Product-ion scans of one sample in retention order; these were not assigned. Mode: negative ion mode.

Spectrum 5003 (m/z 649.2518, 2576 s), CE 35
605.285 <100>

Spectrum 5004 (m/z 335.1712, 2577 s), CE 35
173.140 <58> 187.124 <3> 317.164 <100>

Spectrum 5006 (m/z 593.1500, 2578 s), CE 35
227.083 <4> 255.077 <24> 257.115 <12> 283.127 <4> 284.076 <100> 285.049 <97> 327.167 <9> 339.111 <4> 351.167 <4> 381.183 <9> 393.129 <12> 411.100 <5> 429.208 <55> 430.222 <16> 447.056 <10> 473.162 <10>

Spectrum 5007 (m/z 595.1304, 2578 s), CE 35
173.044 <7> 191.011 <4> 197.148 <7> 223.146 <9> 265.165 <6> 271.129 <3> 284.074 <4> 285.187 <9> 286.109 <11> 287.151 <5> 291.203 <4> 327.202 <17> 353.074 <6> 371.071 <96> 389.201 <15> 397.078 <100> 431.270 <4> 576.906 <5>

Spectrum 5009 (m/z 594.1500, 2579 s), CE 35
255.061 <20> 256.080 <5> 257.073 <13> 284.044 <83> 285.053 <100> 286.147 <13> 327.075 <9> 351.168 <3> 381.127 <5> 393.158 <7> 411.182 <4> 429.146 <46> 430.262 <10> 447.189 <9> 473.182 <9>

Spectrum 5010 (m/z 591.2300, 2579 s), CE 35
223.206 <5> 267.117 <7> 339.275 <4> 369.250 <21> 429.268 <100>

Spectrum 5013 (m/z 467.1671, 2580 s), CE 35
305.167 <8> 323.134 <100> 365.133 <10>

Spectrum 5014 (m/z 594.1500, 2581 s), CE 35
227.145 <3> 255.114 <20> 256.094 <4> 257.095 <16> 284.072 <98> 285.055 <100> 286.057 <12> 327.168 <9> 339.176 <4> 381.148 <8> 393.155 <9> 411.216 <5> 429.199 <47> 430.175 <11> 447.217 <7> 473.163 <8>

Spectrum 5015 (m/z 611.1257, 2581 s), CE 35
196.958 <33> 215.006 <5> 223.132 <16> 225.211 <4> 237.080 <4> 265.114 <27> 308.953 <9> 327.173 <3> 328.213 <5> 353.050 <8> 369.207 <3> 371.192 <10> 372.232 <6> 389.178 <17> 412.431 <9> 413.039 <43> 449.163 <42> 506.863 <5> 550.398 <7> 551.010 <100> 564.057 <4> 565.961 <6> 581.274 <4>

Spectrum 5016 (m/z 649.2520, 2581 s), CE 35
605.315 <100>

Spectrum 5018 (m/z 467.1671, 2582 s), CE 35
305.271 <8> 323.174 <100> 365.215 <9>

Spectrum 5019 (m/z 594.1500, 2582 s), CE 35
255.064 <21> 256.033 <3> 257.075 <11> 284.057 <100> 285.064 <100> 286.119 <14> 327.017 <12> 339.198 <4> 351.089 <4> 381.135 <8> 393.278 <7> 411.146 <5> 429.174 <44> 430.194 <10> 445.194 <3> 447.217 <9> 473.219 <9>

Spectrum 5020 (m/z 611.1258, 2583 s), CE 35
182.134 <3> 197.064 <32> 215.094 <4> 223.160 <9> 237.198 <5> 265.162 <28> 309.074 <15> 327.201 <3> 353.169 <8> 370.981 <12> 389.138 <8> 412.473 <7> 413.122 <45> 449.061 <19> 551.008 <100> 564.183 <4> 592.861 <4>

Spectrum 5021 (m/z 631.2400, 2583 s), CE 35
419.282 <4> 569.307 <5> 593.307 <5> 595.313 <9> 601.428 <10> 613.329 <100> 614.414 <4>

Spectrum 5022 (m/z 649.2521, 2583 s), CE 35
605.343 <100> 631.308 <5>

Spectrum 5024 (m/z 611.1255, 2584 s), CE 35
197.035 <32> 223.169 <6> 237.081 <5> 265.180 <27> 309.061 <10> 327.183 <4> 353.108 <8> 369.173 <4> 371.230 <6> 389.124 <3> 412.911 <60> 449.096 <10> 507.050 <4> 551.059 <100> 564.099 <6> 565.152 <4>

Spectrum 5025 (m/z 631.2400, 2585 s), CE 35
419.198 <3> 569.289 <4> 593.312 <5> 595.392 <10> 601.382 <12> 613.313 <100> 614.347 <5>

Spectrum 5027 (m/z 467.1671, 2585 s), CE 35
305.182 <6> 306.252 <8> 323.151 <98> 324.246 <100> 365.122 <10> 366.133 <11> 406.156 <3>

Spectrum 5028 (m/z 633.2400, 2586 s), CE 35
570.332 <5> 587.262 <37> 596.457 <6> 602.402 <10> 603.313 <4> 614.308 <100> 615.327 <35>

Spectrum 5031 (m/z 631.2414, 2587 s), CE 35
419.279 <3> 569.421 <4> 593.249 <4> 595.257 <9> 601.310 <11> 613.346 <100> 614.431 <5>

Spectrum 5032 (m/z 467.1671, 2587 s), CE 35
306.273 <7> 323.163 <41> 324.167 <100> 365.246 <4> 366.188 <9>

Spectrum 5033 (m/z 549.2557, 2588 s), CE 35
255.090 <5> 503.363 <100> 513.269 <10> 531.358 <4>

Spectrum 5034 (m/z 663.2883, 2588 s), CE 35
519.324 <100> 561.308 <39> 587.349 <4> 601.279 <10> 617.228 <3> 631.292 <7>

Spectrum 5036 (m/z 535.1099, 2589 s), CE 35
167.066 <3> 172.978 <14> 193.089 <6> 235.129 <4> 297.170 <13> 322.945 <6> 341.104 <75> 359.145 <8> 367.089 <100> 389.317 <5> 390.349 <13> 432.355 <5>

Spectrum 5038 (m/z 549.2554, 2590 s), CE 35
255.194 <4> 503.283 <100> 513.402 <12> 531.250 <4>

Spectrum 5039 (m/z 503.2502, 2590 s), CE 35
148.957 <82> 161.006 <21> 178.856 <7> 181.178 <5> 191.048 <92> 232.802 <100> 263.227 <5> 293.020 <50> 311.101 <8> 323.256 <4> 341.054 <4> 351.187 <4> 371.446 <5> 383.401 <4> 397.101 <5> 417.232 <6> 429.241 <6> 441.232 <8> 443.456 <3> 457.165 <39> 460.250 <4> 461.145 <6> 484.849 <16> 485.475 <38>

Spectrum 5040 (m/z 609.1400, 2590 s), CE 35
193.121 <5> 197.149 <4> 268.191 <3> 269.048 <39> 279.123 <5> 284.091 <3> 286.108 <5> 327.059 <22> 353.279 <6> 367.229 <8> 371.160 <32> 385.156 <5> 404.406 <5> 411.085 <8> 429.227 <4> 447.229 <4> 465.123 <6> 479.520 <4> 522.282 <5> 548.100 <7> 549.359 <5> 562.373 <7> 563.027 <100> 564.317 <11> 565.263 <15> 573.194 <4> 590.439 <13> 591.318 <9>

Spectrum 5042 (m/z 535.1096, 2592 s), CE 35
167.027 <3> 173.023 <10> 193.105 <6> 235.143 <4> 261.159 <3> 297.176 <11> 323.153 <5> 341.086 <70> 359.167 <11> 367.086 <100> 385.096 <3> 389.243 <5> 390.299 <11> 432.207 <3>

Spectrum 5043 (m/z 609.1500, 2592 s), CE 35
178.040 <3> 265.225 <5> 268.050 <7> 269.167 <51> 285.189 <5> 286.269 <4> 327.108 <11> 367.145 <3> 371.134 <31> 429.037 <4> 465.345 <4> 479.416 <4> 521.110 <4> 547.637 <3> 548.516 <5> 562.333 <23> 563.002 <100> 564.294 <5> 565.060 <11> 572.644 <4> 590.417 <22> 591.390 <6>

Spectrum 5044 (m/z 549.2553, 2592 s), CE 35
255.150 <3> 503.369 <100> 505.284 <4> 513.284 <36> 529.452 <4> 531.206 <3>

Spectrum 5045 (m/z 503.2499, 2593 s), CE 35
148.967 <100> 161.057 <25> 191.085 <68> 232.893 <64> 292.955 <48> 297.078 <3> 310.900 <13> 323.322 <5> 341.335 <7> 343.162 <10> 368.035 <5> 403.215 <5> 440.996 <6> 443.328 <3> 457.270 <18> 458.250 <4> 459.125 <3> 467.059 <5> 485.352 <16>

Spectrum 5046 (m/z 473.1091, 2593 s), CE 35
269.071 <100> 413.099 <4>

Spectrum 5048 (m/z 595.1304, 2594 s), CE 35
173.015 <7> 197.083 <7> 223.081 <8> 255.088 <18> 256.031 <18> 257.095 <10> 257.999 <4> 265.098 <6> 284.029 <46> 285.081 <77> 286.157 <46> 287.133 <5> 327.059 <22> 328.238 <7> 352.388 <5> 353.191 <8> 369.259 <6> 371.100 <96> 389.096 <18> 394.198 <4> 397.143 <100> 429.147 <18> 430.185 <60> 431.208 <10> 448.178 <9> 474.224 <5> 558.111 <8> 576.818 <7>

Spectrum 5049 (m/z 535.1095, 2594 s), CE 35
167.051 <4> 173.013 <12> 191.072 <4> 193.066 <6> 235.170 <4> 297.206 <13> 323.064 <4> 341.174 <77> 359.095 <9> 367.162 <100> 390.227 <7>

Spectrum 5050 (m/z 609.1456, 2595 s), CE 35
268.158 <6> 269.056 <36> 327.157 <12> 367.158 <5> 371.136 <16> 479.529 <7> 520.881 <4> 548.313 <3> 562.919 <100> 565.054 <5> 590.401 <11> 591.412 <3>

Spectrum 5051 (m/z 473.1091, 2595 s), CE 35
269.061 <100>

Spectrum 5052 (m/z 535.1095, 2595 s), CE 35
167.058 <5> 173.002 <12> 191.098 <4> 192.977 <9> 235.090 <4> 297.202 <12> 323.086 <6> 341.077 <100> 342.172 <10> 359.117 <9> 367.095 <100> 368.192 <10> 517.035 <7>

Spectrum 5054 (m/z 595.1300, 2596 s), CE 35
172.877 <9> 197.049 <7> 223.092 <10> 255.103 <19> 256.080 <20> 257.037 <7> 258.100 <7> 265.220 <11> 284.043 <86> 285.093 <100> 286.068 <47> 287.081 <7> 309.114 <5> 327.124 <23> 328.225 <8> 353.174 <6> 357.201 <5> 369.255 <11> 371.091 <87> 389.165 <16> 394.211 <7> 397.044 <89> 429.165 <27> 430.181 <63> 431.163 <15> 448.273 <16> 474.227 <10> 559.165 <6>

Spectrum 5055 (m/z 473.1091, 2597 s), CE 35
269.039 <100> 413.205 <4>

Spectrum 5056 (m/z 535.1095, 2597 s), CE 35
172.956 <10> 193.095 <5> 235.117 <4> 297.102 <10> 323.157 <7> 341.061 <98> 342.122 <12> 359.167 <11> 367.108 <100> 368.104 <17> 516.993 <4>

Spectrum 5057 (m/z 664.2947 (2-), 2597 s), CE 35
441.207 <3> 518.779 <3> 519.389 <100> 520.412 <45> 561.344 <39> 562.333 <15> 574.320 <3> 587.330 <9> 588.505 <7> 601.447 <12> 602.358 <3> 617.284 <3> 618.055 <8> 626.026 <7> 628.143 <12> 631.336 <14> 632.313 <7> 641.444 <31> 645.361 <5> 646.246 <5>

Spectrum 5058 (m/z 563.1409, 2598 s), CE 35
269.085 <100> 520.312 <6>

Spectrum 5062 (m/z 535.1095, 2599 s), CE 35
173.009 <11> 190.997 <3> 193.045 <6> 235.084 <3> 297.098 <12> 341.095 <100> 342.189 <9> 359.174 <9> 367.098 <99> 368.183 <8> 517.099 <6>

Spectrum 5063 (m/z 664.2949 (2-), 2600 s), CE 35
388.282 <3> 395.115 <3> 519.388 <100> 520.392 <46> 527.307 <7> 545.342 <7> 546.346 <4> 561.415 <35> 562.315 <14> 569.389 <9> 587.418 <32> 588.364 <16> 591.260 <4> 601.495 <4> 602.680 <5> 613.115 <8> 617.375 <6> 618.171 <25> 619.371 <17> 625.885 <18> 627.312 <5> 628.109 <8> 631.414 <48> 632.293 <10> 641.432 <70> 645.425 <5> 646.260 <8> 1121.805 <4>

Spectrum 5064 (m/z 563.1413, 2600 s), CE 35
269.059 <100> 363.203 <5> 520.409 <4> 527.337 <3>

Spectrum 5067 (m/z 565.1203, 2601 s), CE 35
173.082 <14> 191.005 <3> 192.999 <9> 197.104 <8> 265.153 <7> 269.040 <24> 270.102 <25> 271.191 <7> 323.164 <3> 327.065 <16> 367.161 <99> 371.094 <100> 389.111 <15> 403.210 <4> 547.008 <4>

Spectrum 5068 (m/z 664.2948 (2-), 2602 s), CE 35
292.154 <5> 319.372 <4> 379.052 <6> 441.038 <6> 519.282 <100> 520.395 <31> 526.259 <7> 530.150 <7> 545.073 <6> 561.325 <35> 562.481 <10> 570.882 <5> 587.307 <38> 588.336 <22> 600.365 <5> 601.327 <7> 613.934 <9> 618.043 <45> 618.716 <7> 619.649 <6> 626.113 <25> 628.138 <6> 631.310 <58> 632.236 <39> 641.411 <38> 642.590 <5> 645.261 <18> 646.326 <14>

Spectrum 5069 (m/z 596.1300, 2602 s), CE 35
173.020 <7> 190.994 <4> 197.012 <6> 223.111 <11> 255.055 <4> 257.134 <4> 265.088 <7> 284.114 <14> 285.100 <15> 286.090 <23> 287.205 <5> 291.216 <4> 327.083 <21> 353.088 <7> 357.310 <6> 369.244 <10> 371.061 <97> 372.234 <5> 389.126 <16> 391.198 <3> 397.040 <100> 429.105 <4> 430.204 <8> 431.239 <14> 449.234 <4> 559.118 <3> 576.940 <5>

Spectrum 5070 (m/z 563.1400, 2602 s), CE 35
269.172 <100> 363.311 <12> 364.341 <5> 520.423 <3> 527.338 <4>

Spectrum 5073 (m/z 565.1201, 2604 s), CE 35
172.930 <11> 190.963 <3> 193.100 <8> 197.133 <8> 261.179 <4> 265.144 <6> 268.987 <7> 270.130 <7> 323.247 <5> 327.084 <14> 367.186 <100> 371.079 <97> 389.176 <12> 547.051 <5>

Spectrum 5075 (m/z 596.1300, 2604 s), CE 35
172.993 <8> 191.143 <4> 197.141 <6> 223.105 <9> 265.152 <5> 284.143 <8> 285.134 <7> 286.114 <9> 327.073 <20> 353.187 <8> 369.192 <10> 371.068 <100> 372.118 <9> 389.160 <13> 391.338 <3> 397.127 <96> 398.154 <11> 430.261 <4> 431.328 <8> 577.053 <4>

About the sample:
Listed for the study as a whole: food metagenome, blank sample
Instrument: LTQ-FT (Thermo Fisher Scientific)
Run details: food: Tofu; organism: food metagenome
Title: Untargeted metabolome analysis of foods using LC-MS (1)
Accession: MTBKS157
